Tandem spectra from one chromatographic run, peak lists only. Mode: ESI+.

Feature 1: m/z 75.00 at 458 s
51.0207 3
53.0015 10
55.0555 4
58.0658 7
59.0502 100
61.0273 10
61.0404 5
69.0455 10
70.0658 4
72.0476 5

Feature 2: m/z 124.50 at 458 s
58.0647 83
59.0491 23
59.0723 14
65.0366 16
73.0652 18
77.0380 21
79.0551 12
105.0343 10
118.0861 100
122.0986 10

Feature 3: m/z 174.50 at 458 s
55.0549 12
59.0573 9
77.0394 7
83.0862 12
105.0339 16
130.0831 5
142.1223 100
143.1041 13
149.0232 9
162.1122 10

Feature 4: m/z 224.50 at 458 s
55.0545 12
83.0857 11
100.0761 32
134.0608 18
142.1233 90
143.1235 17
183.1501 17
201.1599 100
202.1638 24
216.1597 33

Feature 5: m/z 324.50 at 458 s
133.0831 50
277.0881 40
284.1805 45
289.1208 100
297.1826 52
302.1823 39
303.0919 36
305.1569 91
320.1458 37
321.1325 62

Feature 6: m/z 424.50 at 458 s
89.0604 26
133.0876 51
177.1134 30
221.1398 11
327.2062 9
371.2316 8
409.1822 8
415.2560 100
416.2610 45
417.2634 10

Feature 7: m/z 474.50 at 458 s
429.0913 3
445.1200 5
453.2116 100
454.2167 34
455.2396 38
456.2515 10
457.2379 4
460.2478 4
467.1920 7
472.2790 12

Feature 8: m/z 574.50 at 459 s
546.2211 58
550.2749 51
550.7637 65
553.2356 51
556.3557 62
558.2596 93
560.3228 53
568.2784 52
571.2771 100
572.3478 72

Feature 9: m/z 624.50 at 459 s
355.0688 78
586.3554 48
605.3346 35
610.1830 100
610.3516 34
611.1840 58
612.1763 50
612.3173 50
613.3300 33
622.3619 48

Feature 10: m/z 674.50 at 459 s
652.3565 73
653.3925 90
654.3560 93
657.2861 72
658.3663 57
659.3293 61
666.3931 62
667.4131 89
668.3734 100
671.3499 86

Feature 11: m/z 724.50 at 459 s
685.4232 25
707.4135 100
708.4146 41
709.4178 32
710.4230 14
712.4090 13
715.3943 26
715.8932 13
716.3935 12
721.3892 29

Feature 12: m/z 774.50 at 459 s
750.4379 26
751.4319 26
753.4022 62
753.4806 27
754.4122 44
757.4535 28
765.4052 100
766.4052 52
767.4277 83
769.4315 30

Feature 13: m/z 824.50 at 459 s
794.4924 19
796.4966 31
797.4962 19
808.4866 74
809.5116 52
810.4974 28
816.4604 29
818.4697 100
819.4779 19
820.4854 41

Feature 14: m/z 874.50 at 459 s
838.5073 15
851.4767 14
854.5010 25
855.5118 18
860.4922 100
861.4948 56
862.5010 24
864.4703 32
865.4808 31
874.5011 16

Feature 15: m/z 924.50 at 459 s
289.9276 77
838.5098 57
904.7300 85
905.4631 62
905.5358 65
906.4874 100
908.4713 57
909.4791 91
910.4760 58
917.4810 70

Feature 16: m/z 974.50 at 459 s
953.5234 62
953.8492 95
954.1830 67
954.5185 56
967.1812 41
967.5294 60
967.8566 51
968.1870 33
971.5532 100
972.5618 70

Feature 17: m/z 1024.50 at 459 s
289.9305 16
1001.5900 16
1003.5516 85
1004.5424 40
1005.5404 100
1006.5538 53
1007.5507 21
1008.5360 24
1019.5340 39
1021.5533 30

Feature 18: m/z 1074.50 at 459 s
740.2906 100
741.2843 55
852.3129 50
869.3336 95
870.3397 58
926.3648 56
927.3505 56
1058.5837 38
1061.6714 60
1072.6477 53

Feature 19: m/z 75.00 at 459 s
53.0015 13
55.0522 7
58.8712 7
59.0507 100
60.0475 12
60.0809 7
61.0383 15
69.0450 29
70.0654 6
72.0440 7

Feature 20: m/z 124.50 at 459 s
58.0658 80
59.0491 28
59.0727 23
65.0389 18
73.0648 25
77.0385 26
106.0670 13
116.0502 11
118.0870 100
121.0294 14

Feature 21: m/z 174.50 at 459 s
55.0549 11
59.0556 7
77.0395 8
83.0865 8
105.0348 13
135.0438 6
142.1225 100
143.1080 9
149.0224 7
162.1149 9

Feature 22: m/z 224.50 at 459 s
55.0535 12
100.0748 25
134.0588 12
142.1214 98
143.1186 18
183.1492 17
201.1591 100
202.1629 19
205.1595 13
216.1597 35

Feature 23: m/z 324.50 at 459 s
197.9250 56
217.0995 76
253.1075 75
261.1632 78
283.1787 69
289.1200 100
294.0687 56
297.1961 56
303.1416 70
305.1611 66

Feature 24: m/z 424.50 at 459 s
89.0596 28
133.0863 46
177.1127 24
221.1375 8
327.2041 5
371.2271 6
409.1869 6
415.2547 100
416.2612 38
417.2608 9

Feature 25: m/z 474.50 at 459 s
341.0181 4
429.0862 3
445.1179 4
453.2080 100
454.2138 28
455.2392 30
456.2449 9
459.2940 3
467.1882 6
472.2716 9

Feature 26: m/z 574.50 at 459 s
550.7601 83
551.2722 44
555.2974 70
558.2620 86
558.7496 41
560.3273 94
569.3096 43
570.3705 49
571.2709 100
572.3497 45

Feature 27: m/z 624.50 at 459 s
355.0742 66
605.3434 51
610.1894 100
610.3640 96
611.1854 77
611.3558 37
612.1810 55
612.3209 59
614.3518 50
622.3680 64

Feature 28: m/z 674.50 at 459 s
652.3648 75
653.3958 70
654.3626 64
656.3558 56
657.2692 55
666.3853 100
667.4164 70
668.3596 80
670.3727 47
671.3612 54

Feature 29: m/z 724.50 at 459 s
685.4258 40
686.4240 20
705.4019 18
706.3929 16
707.4124 100
708.4118 46
709.4268 34
715.3920 26
716.4016 14
721.3911 18

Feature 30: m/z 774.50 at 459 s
751.4500 22
752.3994 35
753.4042 100
754.3934 45
757.4661 25
762.3782 21
765.4094 51
766.4099 39
767.4342 66
768.4357 33

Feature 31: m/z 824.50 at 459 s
796.5008 36
806.4634 37
808.4829 84
809.4885 44
810.5024 30
811.4479 29
816.4713 38
818.4755 100
819.4842 57
820.4999 28

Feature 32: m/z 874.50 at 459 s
838.5049 29
839.5276 16
854.5043 33
855.4982 16
860.4945 100
861.4991 60
862.4930 28
864.4744 36
865.4757 14
874.5061 13

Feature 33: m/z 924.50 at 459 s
900.9203 36
903.4586 42
904.2599 37
905.5121 92
906.4831 74
907.5118 60
908.4854 100
910.5590 33
918.4149 43
920.5536 39

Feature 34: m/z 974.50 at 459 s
953.5172 61
953.8459 75
954.1785 62
954.5173 46
966.5059 29
967.1738 47
967.5233 44
968.1899 29
971.5476 100
972.5504 66

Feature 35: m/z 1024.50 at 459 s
999.5191 28
1001.5545 39
1003.5782 97
1004.5900 51
1005.5360 100
1005.5795 69
1006.5593 90
1018.5510 39
1020.5947 31
1022.5224 30

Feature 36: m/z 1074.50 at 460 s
289.9294 26
740.2805 79
853.2917 33
869.3406 100
870.3218 45
926.3631 54
927.3541 26
1070.6099 30
1072.1420 54
1072.6405 35

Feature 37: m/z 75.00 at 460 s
53.0010 8
53.0390 4
55.0484 5
56.0490 6
58.0644 6
59.0498 100
60.0455 16
61.0323 18
69.0425 21
70.0630 6

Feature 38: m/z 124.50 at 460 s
58.0654 73
59.0495 26
59.0716 20
65.0391 16
73.0647 14
77.0389 14
79.0544 10
106.0648 18
118.0865 100
122.0953 11

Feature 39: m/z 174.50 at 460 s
55.0531 14
59.0556 10
83.0839 11
105.0320 11
135.0423 7
142.1206 100
143.1059 8
149.0220 7
162.1106 13
163.0380 5

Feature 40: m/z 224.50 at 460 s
100.0741 25
134.0588 18
142.1224 84
143.1158 18
183.1493 20
201.1597 100
202.1629 30
205.1588 13
216.1588 42
220.1779 11

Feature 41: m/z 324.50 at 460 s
112.8948 46
133.0859 58
233.1687 56
261.1544 45
279.1507 47
289.1192 100
301.1383 62
303.1477 60
311.1654 54
317.1153 46

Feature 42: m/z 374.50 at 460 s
73.0470 24
133.0875 34
149.0232 60
177.1109 21
267.0009 49
355.0729 100
356.0703 33
357.0722 29
371.1050 45
371.2278 60

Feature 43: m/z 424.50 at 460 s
89.0604 18
133.0853 43
177.1119 22
221.1395 7
327.2007 5
371.2276 7
409.1803 6
415.2536 100
416.2590 45
417.2588 9

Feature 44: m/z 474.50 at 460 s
341.0191 3
445.1262 4
453.2108 100
454.2162 29
455.2417 32
456.2433 13
459.2971 3
460.2442 3
467.1931 7
472.2771 10

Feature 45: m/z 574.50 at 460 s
543.3061 43
546.2195 30
550.7702 27
551.2411 39
558.2515 45
558.7579 30
560.3224 100
561.3230 29
570.3647 25
571.2747 75

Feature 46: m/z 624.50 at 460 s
355.0685 64
605.3419 52
608.3508 41
610.1818 100
610.3607 93
611.1880 94
612.1882 69
612.3203 70
613.3254 47
622.3581 41

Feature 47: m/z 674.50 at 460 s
649.3621 62
650.3972 73
653.3885 61
657.2715 87
663.3848 62
666.3840 68
667.4005 100
668.3792 84
670.3803 58
671.3803 57

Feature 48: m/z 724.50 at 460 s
685.4270 62
686.4319 26
697.4240 22
707.4056 100
708.4106 32
709.4119 27
711.4267 16
715.3839 16
715.6417 16
721.3900 17

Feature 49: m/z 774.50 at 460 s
751.4135 48
752.4406 38
753.3934 100
753.4473 63
755.4000 45
763.4365 42
765.4017 97
766.4089 53
767.4298 91
768.4212 58

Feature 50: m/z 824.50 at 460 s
794.4644 26
796.4873 32
808.4940 50
809.5126 53
810.4828 32
816.4644 27
817.4863 28
818.4805 100
819.4715 52
820.4952 37

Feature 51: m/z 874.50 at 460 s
838.5081 30
839.5165 19
854.5007 34
855.5074 17
860.4837 100
861.4814 49
862.4913 14
864.4645 31
865.4692 18
871.4244 12

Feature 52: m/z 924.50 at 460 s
903.4402 59
904.4575 35
905.5114 76
906.5007 56
908.4844 100
909.5029 48
910.4941 33
916.5042 37
920.4815 33
922.5074 52

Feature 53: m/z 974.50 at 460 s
953.5166 46
953.8518 68
954.1820 69
954.5191 49
961.5177 26
967.1946 27
967.5134 41
967.8554 35
971.5574 100
972.5535 58

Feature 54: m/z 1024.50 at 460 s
1000.5654 22
1001.5729 20
1003.5591 69
1004.5535 52
1005.5364 100
1006.5559 69
1016.5827 21
1017.5233 28
1019.5639 30
1021.5744 28

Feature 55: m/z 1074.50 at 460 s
740.2820 79
741.2750 58
869.3244 100
870.3307 40
926.3472 49
1056.5931 44
1058.6414 28
1060.6270 33
1070.6166 36
1072.5671 26

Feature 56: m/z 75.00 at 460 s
53.0008 13
53.0380 5
56.0494 5
59.0493 100
60.0442 5
60.0799 5
60.9902 4
61.0348 29
69.0438 21
72.0814 5

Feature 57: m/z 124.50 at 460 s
58.0653 54
59.0493 15
59.0731 20
65.0400 8
72.0820 15
73.0655 20
77.0384 18
106.0677 9
118.0866 100
119.0905 11

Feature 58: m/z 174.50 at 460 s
55.0531 11
59.0557 7
83.0832 9
105.0323 6
133.0607 5
135.0421 6
142.1208 100
143.1057 7
149.0225 7
162.1113 14

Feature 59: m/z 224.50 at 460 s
55.0527 13
100.0737 35
134.0565 13
142.1218 94
143.1183 22
183.1476 15
201.1588 100
202.1618 20
205.1584 14
216.1590 32

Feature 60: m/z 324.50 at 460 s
130.0659 49
133.0885 100
283.1791 57
289.1198 96
296.1599 44
301.1492 61
303.1444 72
317.1142 49
319.1223 51
321.1400 69

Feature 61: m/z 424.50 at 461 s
89.0581 18
133.0838 41
177.1104 22
221.1369 8
327.1975 6
371.2214 6
409.1830 6
415.2516 100
416.2560 37
417.2574 11

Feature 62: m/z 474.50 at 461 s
341.0180 5
445.1210 8
453.2075 100
454.2129 42
455.2406 38
456.2484 14
457.2411 6
460.2375 5
467.1901 7
472.2739 16

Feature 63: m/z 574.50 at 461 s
543.2990 57
550.7632 19
557.3179 16
558.2571 28
560.3301 100
561.3341 29
565.2848 34
570.3532 22
571.2713 41
572.3405 34

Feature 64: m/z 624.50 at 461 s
355.0695 54
605.3414 33
610.1815 57
610.3524 100
611.1907 37
611.3514 40
612.1868 41
612.3151 62
614.3470 29
622.3578 39

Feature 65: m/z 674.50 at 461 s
649.3735 41
650.3698 33
652.3686 49
653.3984 47
659.3835 34
666.3852 100
667.4109 64
668.3921 62
671.3494 71
672.3496 38

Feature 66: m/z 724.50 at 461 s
685.4294 69
686.4348 24
697.4390 30
705.3974 19
707.4208 100
708.4135 51
709.4181 25
710.4234 19
715.3935 24
721.4091 23

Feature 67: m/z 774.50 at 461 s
751.4139 35
752.4522 33
753.3969 100
754.4021 54
757.4231 47
760.2167 32
763.4355 30
765.4001 80
767.4306 60
768.4296 30

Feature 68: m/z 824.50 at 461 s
796.4921 30
808.4918 81
809.5007 54
810.4935 29
811.4747 20
816.4549 26
818.4750 100
819.4772 56
820.4868 25
821.4770 36

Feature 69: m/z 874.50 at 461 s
838.4969 16
852.5129 15
854.4963 32
855.5106 13
859.9325 10
860.4838 100
861.4858 53
862.4903 30
864.4714 33
865.4689 19

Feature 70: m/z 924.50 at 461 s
903.4385 44
904.4807 41
905.5028 88
906.5581 39
908.4832 100
909.4348 33
910.5157 39
912.4614 33
917.4851 78
924.5032 32

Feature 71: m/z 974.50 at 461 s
953.5094 45
953.8561 70
954.1909 76
954.5308 31
961.5208 33
967.1931 32
967.5222 41
967.8629 34
971.5594 100
972.5585 50

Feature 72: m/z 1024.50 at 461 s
1002.5648 36
1003.5717 86
1004.5696 39
1004.6371 19
1005.5358 100
1006.5364 65
1007.3671 25
1009.5747 25
1019.5865 38
1021.5291 22

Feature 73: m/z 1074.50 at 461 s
740.2834 86
869.3297 100
870.3360 55
926.3370 100
1053.1724 38
1056.6010 53
1057.5934 49
1062.5432 38
1070.3687 49
1072.6152 59

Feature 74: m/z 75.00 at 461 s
53.0352 4
58.0292 14
59.0499 100
60.0470 8
60.0839 4
61.0382 16
69.0443 22
70.0650 8
72.0805 6
73.0647 4

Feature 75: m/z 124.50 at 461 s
58.0649 50
59.0488 28
59.0713 15
73.0640 21
77.0374 15
79.0546 13
89.0576 8
114.0877 8
118.0860 100
119.0864 10

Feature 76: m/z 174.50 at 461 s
55.0531 11
59.0540 7
83.0844 11
105.0319 10
133.0638 4
135.0417 5
142.1218 100
143.1045 8
149.0216 9
162.1107 16

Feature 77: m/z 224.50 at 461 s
55.0545 11
100.0761 26
134.0594 14
142.1234 87
143.1207 18
183.1497 16
201.1606 100
202.1637 26
205.1577 10
216.1595 32

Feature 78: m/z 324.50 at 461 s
133.0860 96
176.1072 59
197.9270 85
217.0927 100
283.1762 81
289.1181 69
297.1837 61
301.1374 57
305.1552 66
317.1272 58

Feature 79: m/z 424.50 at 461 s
89.0591 24
133.0860 41
177.1116 24
221.1373 9
327.1983 5
371.2297 6
415.2531 100
416.2595 39
417.2603 7
419.7576 7

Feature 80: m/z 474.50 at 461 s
341.0166 6
445.1187 5
453.2090 100
454.2150 33
455.2431 37
456.2523 12
459.2922 3
460.2973 3
467.1904 7
472.2765 11

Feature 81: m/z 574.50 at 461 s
543.2999 51
557.2532 22
557.3194 17
558.2512 27
560.3281 100
561.3288 43
562.3293 26
565.2860 30
566.3030 19
571.2663 39

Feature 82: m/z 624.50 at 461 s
355.0693 34
445.2525 36
574.2943 38
603.7940 100
604.2934 73
604.7944 38
610.1793 47
610.3447 55
611.1852 35
612.3160 31

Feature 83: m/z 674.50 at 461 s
642.4052 50
649.3757 69
652.3774 63
657.2834 61
663.3839 94
664.3593 56
666.3884 100
667.4109 82
668.3640 76
672.3610 50

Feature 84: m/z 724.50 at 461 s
685.4301 76
686.4327 38
697.4167 19
698.4304 17
701.2986 19
707.4065 100
708.4109 44
709.4128 33
711.4165 25
721.3932 19

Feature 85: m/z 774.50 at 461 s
751.3912 25
753.4041 100
754.4077 37
760.8971 26
765.4037 41
766.4081 24
767.4138 49
768.4312 34
769.3962 24
770.4077 26

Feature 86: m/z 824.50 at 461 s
796.4984 32
804.4653 15
806.4824 16
808.4875 53
809.5049 28
810.4822 21
816.4677 30
818.4774 100
819.4801 52
820.4891 53

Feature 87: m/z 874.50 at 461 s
838.4875 13
839.5013 12
851.4295 16
852.5237 11
854.5114 31
860.4844 100
861.4882 61
862.4755 15
864.4704 48
865.4769 17

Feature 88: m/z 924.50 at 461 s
838.5281 46
903.4279 36
905.4706 43
906.4927 67
907.5447 44
908.4930 100
909.4800 52
910.5092 48
910.8934 37
920.5258 44

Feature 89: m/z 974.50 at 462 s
953.5267 42
953.8583 51
954.1863 41
954.5243 23
959.5589 19
961.5181 29
967.1945 18
967.5322 20
971.5573 100
972.5473 73

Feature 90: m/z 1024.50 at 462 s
1001.5833 23
1003.5450 76
1004.5526 27
1005.5262 100
1006.5452 54
1014.4775 24
1016.5588 24
1019.5522 29
1020.5270 36
1021.5271 25

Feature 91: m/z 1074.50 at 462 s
740.2896 76
869.3343 65
870.3404 45
1054.4316 44
1056.6093 100
1057.6116 38
1058.6484 49
1065.6945 40
1069.8661 44
1070.6050 66

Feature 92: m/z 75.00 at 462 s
51.0208 3
53.0013 11
59.0527 100
60.0429 8
60.0547 5
60.0795 3
61.0384 19
69.0457 40
71.0736 3
72.0804 9

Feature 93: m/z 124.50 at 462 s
58.0639 63
59.0485 23
59.0716 23
70.0637 10
73.0641 19
77.0386 18
79.0541 10
107.0752 12
118.0848 100
121.0288 13

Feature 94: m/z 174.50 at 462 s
55.0540 10
59.0572 9
83.0866 10
105.0347 10
135.0456 10
142.1237 100
143.1085 10
149.0253 10
162.1140 17
163.0402 9

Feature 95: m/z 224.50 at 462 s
55.0548 14
100.0763 28
142.1233 87
143.1223 16
149.0235 13
183.1500 14
201.1599 100
202.1620 19
205.1609 14
216.1601 26

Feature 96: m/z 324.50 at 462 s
133.0844 65
197.9248 56
283.1696 61
289.1161 78
301.1412 76
303.1263 88
305.1413 92
317.1069 80
319.1124 76
321.1337 100

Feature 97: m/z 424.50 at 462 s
89.0591 24
133.0854 38
177.1122 20
221.1377 7
371.2234 7
409.1856 6
415.2526 100
416.2583 40
417.2569 7
419.7624 6

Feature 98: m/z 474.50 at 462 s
341.0190 6
429.0852 4
445.1241 8
453.2105 100
454.2163 32
455.2463 42
456.2529 14
460.2997 4
467.1914 8
472.2778 16

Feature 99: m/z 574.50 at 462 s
543.3044 37
550.3077 16
557.2585 23
557.3227 17
560.3279 100
561.3273 42
565.2805 37
566.2880 16
571.2706 36
572.2699 16

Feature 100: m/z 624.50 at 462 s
445.2545 44
574.2980 54
575.2951 23
603.7945 100
604.2957 90
604.7975 52
605.3021 22
614.7842 62
615.2867 49
622.7707 28

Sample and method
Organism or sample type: Homo sapiens
Instrument: TripleTOF 5600+
Study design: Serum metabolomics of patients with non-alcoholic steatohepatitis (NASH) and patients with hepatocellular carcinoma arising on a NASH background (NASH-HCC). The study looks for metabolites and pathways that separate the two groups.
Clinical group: NASH with hepatocellular carcinoma
Method: SWATH positive mode
Material: serum
Title: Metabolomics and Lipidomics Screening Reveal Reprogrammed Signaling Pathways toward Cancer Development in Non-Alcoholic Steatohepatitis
